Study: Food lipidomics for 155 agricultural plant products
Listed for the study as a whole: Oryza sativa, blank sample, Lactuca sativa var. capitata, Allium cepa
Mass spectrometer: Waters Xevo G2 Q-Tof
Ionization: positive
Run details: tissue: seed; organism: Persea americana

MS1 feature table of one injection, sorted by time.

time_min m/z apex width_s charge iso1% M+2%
6.72 784.5775 6.7e2 2 - - -
6.72 872.7242 5.7e2 2 - - -
6.72 758.5529 5.2e2 3 - - -
6.72 915.7966 3.4e2 2 - - -
6.72 147.9317 1.3e3 15 - - -
6.72 183.1484 6.4e2 3 - - -
6.72 207.1579 4.1e2 3 - - -
6.73 195.1278 4.9e2 2 - - -
6.73 156.1391 3.4e2 2 - - -
6.73 887.7384 4.9e2 2 - - -
6.73 930.8040 3.4e2 3 - - -
6.74 151.1202 4.8e2 1 - - -
6.74 891.6989 3.5e2 1 - - -
6.74 912.7295 3.3e2 5 - - -
6.74 392.2914 5.9e2 2 - - -
6.74 111.0924 4.1e2 5 - - -
6.75 171.1495 7.4e2 2 - - -
6.75 165.1374 3.6e2 2 - - -
6.75 129.1022 3.6e2 6 - - -
6.76 782.5685 8.2e2 1 - - -
6.76 1464.9851 5.2e2 2 1 54 -
6.76 241.2021 4.7e2 2 - - -
6.77 170.1304 1.6e3 6 - - -
6.77 149.0259 7.7e2 3 - - -
6.77 155.1174 6.9e2 2 - - -
6.77 708.6425 4.6e2 2 - - -
6.77 760.5921 4.5e2 7 - - -
6.77 139.1273 4.3e2 1 - - -
6.77 207.1592 4.9e2 3 - - -
6.77 898.7499 4.5e2 2 - - -
6.77 914.7723 3.8e2 3 - - -
6.78 392.2842 6.1e2 2 - - -
6.78 301.2254 3.9e2 3 - - -
6.79 971.7800 5.9e2 2 - - -
6.79 786.6056 3.3e2 2 - - -
6.79 147.9288 9.2e2 2 - - -
6.79 690.5026 6.2e2 2 - - -
6.79 167.0252 3.4e2 2 - - -
6.80 326.3041 1.2e3 3 - - -
6.80 758.5721 6.4e2 2 - - -
